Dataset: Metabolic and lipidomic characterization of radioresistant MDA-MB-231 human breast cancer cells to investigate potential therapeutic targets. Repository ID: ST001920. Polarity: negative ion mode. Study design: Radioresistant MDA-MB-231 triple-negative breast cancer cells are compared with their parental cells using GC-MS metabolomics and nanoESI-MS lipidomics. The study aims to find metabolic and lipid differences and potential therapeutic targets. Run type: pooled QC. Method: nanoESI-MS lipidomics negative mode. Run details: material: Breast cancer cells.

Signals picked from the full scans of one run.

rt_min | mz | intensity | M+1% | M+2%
1.91 | 837.4 | 2.9e3 | 77 | -
1.91 | 887.9 | 6.3e3 | - | -
1.91 | 569.2 | 4.1e3 | - | -
1.91 | 864.6 | 3.9e3 | - | -
1.91 | 617.3 | 3.3e3 | - | -
1.91 | 864.8 | 2.9e3 | - | -
1.92 | 612.8 | 5.3e3 | - | -
1.92 | 1041.0 | 3.6e3 | - | -
1.92 | 618.1 | 3.5e3 | - | -
1.92 | 539.4 | 5.6e3 | - | -
1.92 | 749.4 | 3.8e3 | - | -
1.92 | 883.6 | 2.8e3 | - | -
1.92 | 721.8 | 2.8e3 | - | -
1.92 | 616.7 | 4.2e3 | - | -
1.92 | 820.5 | 3.7e3 | - | -
1.92 | 551.4 | 3.4e3 | - | -
1.92 | 833.3 | 3.2e3 | - | -
1.92 | 764.5 | 3.0e3 | - | -
1.92 | 507.1 | 3.0e3 | - | -
1.92 | 1014.5 | 2.9e3 | - | -
1.92 | 636.1 | 2.9e3 | - | -
1.92 | 835.6 | 5.8e3 | - | -
1.92 | 1067.6 | 4.2e3 | - | -
1.92 | 589.3 | 3.9e3 | - | -
1.92 | 593.2 | 3.8e3 | - | -
1.92 | 1062.6 | 3.3e3 | - | -
1.92 | 583.4 | 6.5e3 | - | -
1.92 | 580.2 | 4.8e3 | - | -
1.92 | 791.4 | 3.3e3 | - | -
1.92 | 639.7 | 2.8e3 | - | -
1.93 | 557.2 | 4.5e3 | - | -
1.93 | 597.4 | 4.0e3 | - | -
1.93 | 569.1 | 3.5e3 | - | -
1.93 | 578.1 | 6.7e3 | - | -
1.93 | 642.0 | 3.2e3 | - | -
1.93 | 617.4 | 3.1e3 | - | -
1.93 | 791.2 | 3.0e3 | - | -
1.93 | 612.3 | 6.2e3 | - | -
1.93 | 615.3 | 3.3e3 | - | -
1.93 | 553.2 | 2.9e3 | - | -
1.93 | 508.7 | 5.1e3 | - | -
1.93 | 750.6 | 3.6e3 | - | -
1.93 | 1070.4 | 3.1e3 | - | -
1.93 | 865.7 | 2.8e3 | - | -
1.94 | 616.1 | 7.3e3 | - | -
1.94 | 537.8 | 5.8e3 | - | -
1.94 | 762.0 | 4.6e3 | - | -
1.94 | 576.3 | 4.3e3 | - | -
1.94 | 639.9 | 3.6e3 | 61 | -
1.94 | 819.7 | 5.0e3 | - | -
1.94 | 1040.6 | 3.7e3 | - | -
1.94 | 835.6 | 7.1e3 | - | -
1.94 | 806.5 | 5.0e3 | - | -
1.94 | 578.5 | 4.2e3 | - | -
1.94 | 611.8 | 5.5e3 | - | -
1.94 | 887.4 | 5.2e3 | - | -
1.94 | 886.8 | 5.1e3 | - | -
1.94 | 832.6 | 2.8e3 | - | -
1.95 | 538.3 | 5.9e3 | - | -
1.95 | 693.6 | 2.8e3 | - | -
1.95 | 590.4 | 4.4e3 | - | -
1.95 | 588.4 | 3.3e3 | - | -
1.95 | 888.8 | 3.2e3 | - | -
1.95 | 718.7 | 5.9e3 | - | -
1.95 | 805.9 | 3.3e3 | - | -
1.95 | 766.5 | 3.2e3 | - | -
1.95 | 772.0 | 3.1e3 | - | -
1.95 | 778.6 | 2.8e3 | - | -
1.95 | 634.5 | 3.7e3 | - | -
1.95 | 630.0 | 3.7e3 | - | -
1.95 | 648.1 | 3.4e3 | - | -
1.95 | 886.6 | 6.8e3 | - | -
1.95 | 1013.7 | 2.9e3 | - | -
1.95 | 634.3 | 2.8e3 | - | -
1.96 | 632.6 | 3.7e3 | - | -
1.96 | 791.5 | 3.2e3 | - | -
1.96 | 552.4 | 3.2e3 | - | -
1.96 | 508.5 | 2.9e3 | - | -
1.96 | 622.0 | 2.8e3 | - | -
1.96 | 718.5 | 6.2e3 | - | -
1.96 | 887.0 | 5.0e3 | - | -
1.96 | 607.1 | 5.8e3 | - | -
1.96 | 1066.3 | 3.4e3 | - | -
1.96 | 1042.7 | 3.2e3 | - | -
1.96 | 745.6 | 2.9e3 | - | -
1.97 | 589.6 | 2.8e3 | - | -
1.97 | 612.9 | 4.1e3 | - | -
1.97 | 582.8 | 6.2e3 | - | -
1.97 | 1059.6 | 3.1e3 | - | -
1.97 | 539.3 | 6.4e3 | - | -
1.97 | 819.4 | 4.5e3 | - | -
1.97 | 623.8 | 3.0e3 | - | -
1.97 | 1086.9 | 2.9e3 | - | -
1.97 | 759.1 | 4.2e3 | - | -
1.98 | 889.6 | 3.9e3 | - | -
1.98 | 549.3 | 3.2e3 | - | -
1.98 | 1055.3 | 2.9e3 | - | -
1.98 | 591.3 | 3.6e3 | - | -
1.98 | 820.6 | 2.9e3 | - | -
1.99 | 811.3 | 2.8e3 | - | -
